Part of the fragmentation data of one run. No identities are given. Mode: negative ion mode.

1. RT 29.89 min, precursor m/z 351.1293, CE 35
| Mass | I(rel) |
| :-: | :-: |
| 171.073 | 5 |
| 189.060 | 83 |
| 231.109 | 10 |
| 261.090 | 26 |
| 291.119 | 100 |

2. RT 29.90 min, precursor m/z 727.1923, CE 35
| Mass | I(rel) |
| :-: | :-: |
| 303.073 | 4 |
| 321.095 | 5 |
| 387.047 | 6 |
| 405.177 | 5 |
| 623.256 | 11 |
| 709.199 | 100 |

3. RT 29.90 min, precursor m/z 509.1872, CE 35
| Mass | I(rel) |
| :-: | :-: |
| 220.818 | 6 |
| 293.044 | 12 |
| 311.026 | 100 |
| 462.286 | 13 |
| 463.145 | 31 |

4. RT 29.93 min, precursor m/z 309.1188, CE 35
| Mass | I(rel) |
| :-: | :-: |
| 88.991 | 11 |
| 100.870 | 58 |
| 112.986 | 70 |
| 118.896 | 100 |
| 124.983 | 8 |
| 129.005 | 4 |
| 130.920 | 22 |
| 143.003 | 48 |
| 147.049 | 30 |
| 148.933 | 10 |
| 161.019 | 30 |
| 178.892 | 21 |
| 263.174 | 65 |
| 291.175 | 7 |

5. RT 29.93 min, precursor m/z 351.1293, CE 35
| Mass | I(rel) |
| :-: | :-: |
| 171.054 | 4 |
| 189.040 | 87 |
| 231.159 | 10 |
| 261.104 | 33 |
| 291.138 | 100 |

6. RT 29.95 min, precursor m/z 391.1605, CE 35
| Mass | I(rel) |
| :-: | :-: |
| 160.988 | 20 |
| 178.938 | 22 |
| 183.143 | 19 |
| 345.148 | 100 |

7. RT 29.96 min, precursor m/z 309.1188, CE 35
| Mass | I(rel) |
| :-: | :-: |
| 88.920 | 9 |
| 94.924 | 9 |
| 100.984 | 63 |
| 112.993 | 73 |
| 118.995 | 85 |
| 125.154 | 5 |
| 129.126 | 4 |
| 142.987 | 58 |
| 147.012 | 17 |
| 149.029 | 13 |
| 160.907 | 28 |
| 178.905 | 35 |
| 263.100 | 100 |
| 291.312 | 6 |

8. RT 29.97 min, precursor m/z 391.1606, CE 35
| Mass | I(rel) |
| :-: | :-: |
| 142.887 | 6 |
| 161.048 | 17 |
| 178.988 | 23 |
| 183.140 | 15 |
| 345.146 | 100 |

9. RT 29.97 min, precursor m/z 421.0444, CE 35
| Mass | I(rel) |
| :-: | :-: |
| 259.020 | 100 |
| 297.144 | 4 |
| 341.188 | 13 |
| 349.195 | 6 |
| 377.129 | 21 |

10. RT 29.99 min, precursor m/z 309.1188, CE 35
| Mass | I(rel) |
| :-: | :-: |
| 88.999 | 11 |
| 100.967 | 39 |
| 112.972 | 52 |
| 118.898 | 60 |
| 130.956 | 14 |
| 142.957 | 33 |
| 147.069 | 16 |
| 148.994 | 4 |
| 160.943 | 19 |
| 178.967 | 23 |
| 263.109 | 100 |

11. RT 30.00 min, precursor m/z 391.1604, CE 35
| Mass | I(rel) |
| :-: | :-: |
| 143.089 | 7 |
| 160.993 | 20 |
| 179.048 | 15 |
| 183.072 | 20 |
| 301.377 | 5 |
| 345.081 | 100 |
| 373.173 | 10 |

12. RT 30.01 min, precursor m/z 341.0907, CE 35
| Mass | I(rel) |
| :-: | :-: |
| 100.943 | 70 |
| 113.065 | 98 |
| 114.941 | 5 |
| 118.987 | 100 |
| 124.981 | 17 |
| 130.901 | 24 |
| 143.044 | 52 |
| 148.997 | 16 |
| 158.983 | 29 |
| 160.928 | 68 |
| 173.090 | 5 |
| 179.002 | 65 |
| 207.894 | 4 |
| 233.197 | 4 |
| 249.161 | 15 |
| 269.136 | 5 |
| 295.126 | 22 |
| 323.225 | 4 |

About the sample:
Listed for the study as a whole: Petroselinum crispum, blank sample
MS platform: LTQ-FT (Thermo Fisher Scientific)
Sample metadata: tissue: shoot; treatment: cultivation shelf grown; organism: Petroselinum crispum; cultivar: Paramount
Data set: LC-MS analysis of parsley
